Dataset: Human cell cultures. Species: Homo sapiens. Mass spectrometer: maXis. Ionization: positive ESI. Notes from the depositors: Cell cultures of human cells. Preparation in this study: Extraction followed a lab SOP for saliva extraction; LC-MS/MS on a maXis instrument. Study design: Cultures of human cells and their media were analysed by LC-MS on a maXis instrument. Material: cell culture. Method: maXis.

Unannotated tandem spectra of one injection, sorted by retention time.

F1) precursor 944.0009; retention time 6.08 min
158.061[47%]|184.086[38%]|231.092[34%]|241.147[30%]|248.103[41%]|257.070[47%]|274.097[67%]|315.165[32%]|342.217[62%]|353.153[50%]|
366.684[28%]|434.013[32%]|434.142[28%]|471.227[28%]|485.785[31%]|629.258[29%]|643.193[35%]|706.908[38%]|725.217[29%]|743.415[33%]|
747.958[27%]|801.791[32%]|817.290[47%]|860.544[30%]|902.783[30%]|912.797[29%]|918.925[27%]|944.007[100%]

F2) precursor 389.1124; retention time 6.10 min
133.007[18%]|177.017[15%]|177.054[21%]|223.037[21%]|223.065[100%]|224.063[61%]|225.047[29%]|226.042[19%]|227.043[41%]|233.899[24%]|
264.959[16%]|283.028[21%]|283.126[26%]|297.084[29%]|300.027[15%]|300.065[12%]|327.774[16%]|329.102[16%]|344.980[21%]|355.079[23%]|
367.964[23%]|387.088[20%]

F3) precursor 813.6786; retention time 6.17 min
98.983[8%]|115.956[7%]|184.064[100%]|185.074[18%]|242.111[7%]|254.144[6%]|349.930[6%]|366.699[9%]|408.961[7%]|434.719[8%]|
537.536[6%]|552.491[7%]|566.290[6%]|631.601[9%]|670.316[8%]|728.494[10%]|736.508[8%]|743.335[6%]|749.621[6%]|764.410[7%]|
771.507[7%]|795.629[6%]|799.386[6%]|809.268[17%]|810.604[20%]|811.463[9%]|811.587[10%]|811.650[13%]

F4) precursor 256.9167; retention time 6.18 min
125.139[41%]|133.986[29%]|139.981[17%]|144.981[33%]|164.090[30%]|189.954[8%]|192.885[23%]|192.911[48%]|197.186[25%]|197.900[29%]|
206.831[18%]|211.898[19%]|215.895[24%]|216.878[36%]|217.889[24%]|225.885[12%]|226.871[24%]|228.889[13%]|233.890[100%]|234.897[25%]|
235.902[16%]|236.903[25%]|250.959[9%]|251.046[14%]|251.907[39%]|253.906[26%]|256.918[11%]

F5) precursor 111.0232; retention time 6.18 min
93.946[25%]|97.009[17%]|99.010[6%]|100.012[73%]|108.937[11%]|109.017[100%]|111.022[35%]

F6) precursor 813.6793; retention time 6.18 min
184.073[100%]|185.076[6%]|244.230[4%]|318.695[5%]|642.879[4%]|674.161[5%]|699.865[5%]|709.763[5%]|769.586[4%]|810.144[6%]|
810.605[6%]|811.605[9%]|813.675[36%]

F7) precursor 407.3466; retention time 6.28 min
124.999[24%]|135.975[16%]|171.031[16%]|173.140[19%]|184.078[100%]|186.182[10%]|199.001[14%]|203.102[7%]|225.040[18%]|239.089[9%]|
247.853[11%]|258.216[11%]|262.242[13%]|264.269[23%]|278.793[10%]|285.901[15%]|310.747[8%]|330.913[9%]|351.007[13%]|361.840[10%]|
383.871[16%]|397.847[17%]|405.298[11%]

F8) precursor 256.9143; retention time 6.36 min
113.965[16%]|173.988[14%]|188.094[15%]|192.912[19%]|193.876[19%]|202.871[21%]|210.918[19%]|212.882[17%]|214.889[10%]|215.890[30%]|
217.892[18%]|220.217[15%]|233.897[100%]|233.945[23%]|235.889[11%]|243.894[19%]|251.913[5%]|251.946[27%]|252.923[25%]|253.909[42%]|
255.122[15%]

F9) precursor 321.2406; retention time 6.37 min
186.053[23%]|202.015[36%]|231.879[29%]|235.931[19%]|251.954[30%]|253.923[31%]|318.832[9%]|319.218[13%]|319.292[23%]|321.243[100%]

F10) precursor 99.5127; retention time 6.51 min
89.008[52%]|90.506[38%]|90.529[53%]|98.008[43%]|99.514[100%]

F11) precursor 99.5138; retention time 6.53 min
88.005[99%]|89.053[42%]|92.948[40%]|97.011[6%]|97.027[40%]|98.010[100%]

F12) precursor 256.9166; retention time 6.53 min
135.967[11%]|140.002[12%]|155.973[12%]|167.053[9%]|174.111[11%]|176.982[15%]|177.973[13%]|192.872[13%]|202.874[29%]|215.889[39%]|
221.221[11%]|233.901[100%]|233.943[13%]|235.869[12%]|237.148[14%]|238.224[5%]|251.914[34%]

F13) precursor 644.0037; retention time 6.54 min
203.108[24%]|254.104[20%]|326.965[24%]|362.858[10%]|391.717[11%]|445.308[18%]|463.753[13%]|473.042[17%]|492.966[5%]|507.256[9%]|
541.674[17%]|542.944[13%]|565.310[15%]|580.273[11%]|618.047[13%]|644.007[100%]

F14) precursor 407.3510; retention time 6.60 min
93.067[21%]|184.074[100%]|185.075[18%]|206.138[15%]|262.249[7%]|264.266[57%]|265.284[28%]|266.271[13%]|272.192[20%]|284.846[11%]|
301.797[11%]|348.140[18%]|383.186[9%]|386.134[5%]|397.326[16%]|398.331[18%]|398.832[19%]|399.344[13%]|401.846[10%]

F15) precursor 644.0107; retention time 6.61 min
141.049[43%]|177.106[32%]|289.056[44%]|314.222[30%]|329.804[26%]|350.013[15%]|366.146[10%]|382.656[21%]|390.781[19%]|417.817[9%]|
446.703[17%]|458.704[26%]|517.974[21%]|561.024[18%]|578.602[30%]|584.701[15%]|634.304[30%]|644.010[100%]

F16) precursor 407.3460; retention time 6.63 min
124.997[17%]|125.098[15%]|145.955[12%]|166.096[13%]|184.075[100%]|184.987[10%]|199.060[17%]|235.898[9%]|247.046[9%]|262.259[8%]|
262.887[10%]|264.272[11%]|271.849[15%]|326.795[14%]|349.367[10%]|357.187[17%]|366.836[11%]|370.973[10%]

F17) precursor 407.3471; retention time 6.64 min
86.097[11%]|97.065[17%]|125.004[18%]|183.979[16%]|184.072[100%]|185.081[15%]|190.120[13%]|223.067[10%]|227.042[9%]|233.076[5%]|
246.043[15%]|262.250[37%]|264.268[64%]|264.823[10%]|278.845[19%]|286.778[9%]|287.786[14%]|336.164[13%]|347.189[11%]|349.351[13%]|
362.303[6%]

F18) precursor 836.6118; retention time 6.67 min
156.992[4%]|166.056[5%]|184.073[100%]|230.816[5%]|289.934[4%]|369.207[9%]|582.980[4%]|675.967[4%]|725.112[4%]|748.230[7%]|
776.536[4%]|784.800[5%]|789.738[6%]|795.181[4%]|833.645[5%]|836.617[47%]

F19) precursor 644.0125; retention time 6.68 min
171.977[75%]|178.906[17%]|220.890[83%]|234.132[100%]|356.273[80%]|399.255[44%]|457.781[79%]|562.583[72%]|577.905[46%]|625.892[55%]

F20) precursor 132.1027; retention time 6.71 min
86.099[7%]|130.057[11%]|132.104[100%]

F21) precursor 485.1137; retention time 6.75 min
127.893[2%]|203.029[7%]|225.052[13%]|226.066[7%]|232.957[4%]|295.244[1%]|295.800[7%]|321.109[4%]|333.917[7%]|357.057[4%]|
366.130[3%]|373.100[5%]|375.945[4%]|385.300[4%]|425.290[6%]|426.313[7%]|435.664[3%]|438.798[6%]|441.371[6%]|441.398[6%]|
445.808[5%]|451.511[8%]|460.962[9%]|462.164[8%]|465.754[6%]|479.728[6%]|480.094[7%]|485.112[100%]

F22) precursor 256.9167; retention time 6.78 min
115.963[29%]|133.992[5%]|135.118[18%]|135.970[15%]|148.965[18%]|151.974[14%]|215.899[43%]|216.890[15%]|217.116[11%]|217.888[10%]|
220.229[14%]|228.890[17%]|233.184[19%]|233.902[100%]|233.938[16%]|234.899[23%]|235.899[29%]|236.144[6%]|251.911[41%]|252.008[13%]|
252.903[10%]|255.117[18%]

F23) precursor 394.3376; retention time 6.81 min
184.072[100%]|193.081[9%]|235.234[5%]|237.989[10%]|238.929[5%]|259.903[11%]|262.246[7%]|264.268[67%]|293.256[10%]|309.893[9%]|
328.282[9%]|340.356[5%]|373.207[10%]|386.830[7%]|392.263[14%]

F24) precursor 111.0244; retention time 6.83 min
88.005[59%]|92.932[10%]|97.013[51%]|98.964[49%]|99.018[48%]|99.935[16%]|100.015[100%]|101.016[52%]|106.011[53%]|107.013[64%]|
109.026[62%]

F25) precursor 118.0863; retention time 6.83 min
109.022[22%]|118.087[100%]

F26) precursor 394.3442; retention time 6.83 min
176.981[10%]|184.074[100%]|214.223[13%]|233.229[11%]|243.880[10%]|245.221[13%]|262.247[24%]|264.271[67%]|265.101[9%]|265.273[18%]|
273.112[10%]|281.841[8%]|294.803[7%]|300.765[10%]|322.772[5%]|340.360[16%]|352.092[9%]|377.228[17%]|384.821[12%]|385.350[20%]

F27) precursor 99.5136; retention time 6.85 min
88.508[7%]|92.950[27%]|97.009[35%]|99.514[100%]

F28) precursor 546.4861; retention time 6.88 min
236.114[14%]|268.133[23%]|331.220[19%]|367.268[4%]|385.653[24%]|392.339[25%]|423.259[35%]|439.714[15%]|463.191[13%]|480.223[14%]|
487.930[15%]|528.469[25%]|530.212[10%]|546.491[100%]

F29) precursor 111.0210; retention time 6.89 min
88.007[30%]|89.006[28%]|97.010[46%]|98.958[16%]|99.013[26%]|99.858[10%]|100.015[100%]|100.955[19%]|101.083[11%]|105.924[10%]|
106.017[62%]|106.870[18%]|107.012[31%]|109.023[21%]

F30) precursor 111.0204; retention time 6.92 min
88.004[39%]|97.009[100%]|100.014[55%]|100.065[13%]|101.011[36%]

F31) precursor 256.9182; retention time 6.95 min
115.962[100%]|116.972[42%]|140.989[58%]|157.023[35%]|166.870[10%]|194.861[40%]|204.885[47%]|215.885[98%]|219.138[59%]|221.227[36%]|
223.169[40%]|233.900[42%]|234.898[26%]|235.893[33%]|237.874[30%]|247.880[20%]|251.906[56%]|252.888[29%]

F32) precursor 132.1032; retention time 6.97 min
86.098[57%]|132.104[100%]

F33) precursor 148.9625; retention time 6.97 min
116.976[61%]|117.003[39%]|121.980[73%]|126.967[71%]|130.954[100%]

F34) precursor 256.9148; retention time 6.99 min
95.089[28%]|137.100[36%]|145.984[33%]|168.074[21%]|189.997[25%]|196.907[30%]|210.092[36%]|210.889[17%]|215.889[64%]|230.882[30%]|
233.896[100%]|234.901[29%]|251.867[26%]|251.912[46%]|253.894[18%]|256.912[25%]

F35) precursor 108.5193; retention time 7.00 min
89.086[6%]|89.948[5%]|92.046[7%]|92.111[6%]|98.018[100%]|100.015[32%]

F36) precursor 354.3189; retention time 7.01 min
98.047[24%]|111.065[33%]|117.957[39%]|197.990[41%]|215.167[29%]|228.098[27%]|281.996[15%]|292.064[24%]|303.303[37%]|313.243[22%]|
313.286[86%]|319.839[37%]|331.294[90%]|331.318[100%]|331.368[26%]|332.308[31%]|333.311[24%]|334.858[31%]|338.292[32%]|338.344[74%]|
349.311[12%]

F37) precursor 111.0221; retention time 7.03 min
88.007[36%]|89.003[39%]|89.866[18%]|97.009[100%]|98.960[16%]|100.014[93%]|101.012[35%]|106.013[38%]|107.913[26%]|109.024[47%]

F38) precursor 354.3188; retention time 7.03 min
99.064[16%]|123.042[12%]|127.097[4%]|147.082[7%]|161.095[11%]|199.074[5%]|234.189[11%]|277.138[14%]|295.289[10%]|299.790[8%]|
310.818[15%]|313.088[15%]|313.286[24%]|313.334[9%]|331.029[10%]|331.304[100%]|338.338[31%]|349.837[12%]|350.323[9%]

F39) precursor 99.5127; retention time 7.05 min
79.001[42%]|89.002[39%]|90.951[41%]|97.011[100%]

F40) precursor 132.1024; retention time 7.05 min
86.096[27%]|109.066[14%]|111.022[36%]|114.951[11%]|117.962[12%]|126.958[13%]|132.101[100%]

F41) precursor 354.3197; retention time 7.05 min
99.064[20%]|100.076[28%]|113.078[13%]|123.081[26%]|144.086[23%]|147.081[18%]|166.091[8%]|192.874[19%]|215.944[15%]|248.903[18%]|
309.359[22%]|321.962[21%]|331.300[80%]|332.313[20%]|338.335[18%]|351.799[19%]|352.194[21%]|354.316[100%]

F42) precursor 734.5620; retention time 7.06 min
184.072[100%]|278.116[6%]|279.031[10%]|334.209[5%]|352.016[5%]|387.811[7%]|562.546[5%]|612.551[6%]|652.871[4%]|680.949[8%]|
732.555[6%]|734.563[23%]

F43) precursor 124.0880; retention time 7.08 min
123.051[18%]|124.039[42%]|124.088[100%]

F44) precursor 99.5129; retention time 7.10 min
78.996[76%]|88.005[100%]|92.045[20%]|98.004[55%]

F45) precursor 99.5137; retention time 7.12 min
84.941[49%]|88.003[100%]|93.009[66%]|97.012[22%]

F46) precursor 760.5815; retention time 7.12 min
184.073[100%]|185.074[8%]|760.582[46%]

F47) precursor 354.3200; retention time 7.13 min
111.972[8%]|147.092[10%]|154.019[12%]|165.033[14%]|217.043[13%]|225.195[10%]|264.121[16%]|271.980[9%]|280.154[14%]|295.191[14%]|
301.252[9%]|313.288[22%]|331.302[100%]|331.816[12%]|332.315[14%]|333.860[14%]|336.206[6%]|336.850[7%]|351.779[8%]|354.318[62%]

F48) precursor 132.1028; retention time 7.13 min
86.101[51%]|112.019[34%]|128.964[8%]|132.100[100%]

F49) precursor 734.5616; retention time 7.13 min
83.063[11%]|184.071[100%]|185.087[11%]|239.952[11%]|322.211[10%]|355.922[8%]|369.341[6%]|403.270[9%]|411.313[10%]|411.936[6%]|
457.820[7%]|458.033[4%]|483.270[8%]|589.216[6%]|608.370[7%]|624.802[9%]|625.681[7%]|677.011[13%]|688.506[5%]|688.669[7%]|
697.519[7%]|726.817[4%]|734.571[66%]

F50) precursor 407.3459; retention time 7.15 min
104.106[11%]|154.833[7%]|156.999[9%]|184.074[100%]|200.071[10%]|206.959[5%]|208.182[8%]|252.026[8%]|262.254[16%]|264.277[57%]|
265.270[31%]|287.800[10%]|328.258[14%]|345.170[8%]|349.338[6%]|360.981[5%]|364.139[7%]|370.306[9%]|371.290[6%]|383.794[8%]|
398.336[12%]

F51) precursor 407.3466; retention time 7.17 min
83.085[11%]|128.102[5%]|137.025[11%]|158.057[7%]|168.047[6%]|170.994[8%]|184.048[13%]|184.073[100%]|199.855[7%]|223.203[9%]|
225.974[9%]|262.258[8%]|263.757[5%]|264.269[66%]|265.280[11%]|273.024[5%]|287.166[5%]|292.299[7%]|323.176[5%]|339.173[8%]|
339.208[8%]|352.294[7%]|362.231[7%]|365.815[6%]|398.843[10%]|399.836[10%]
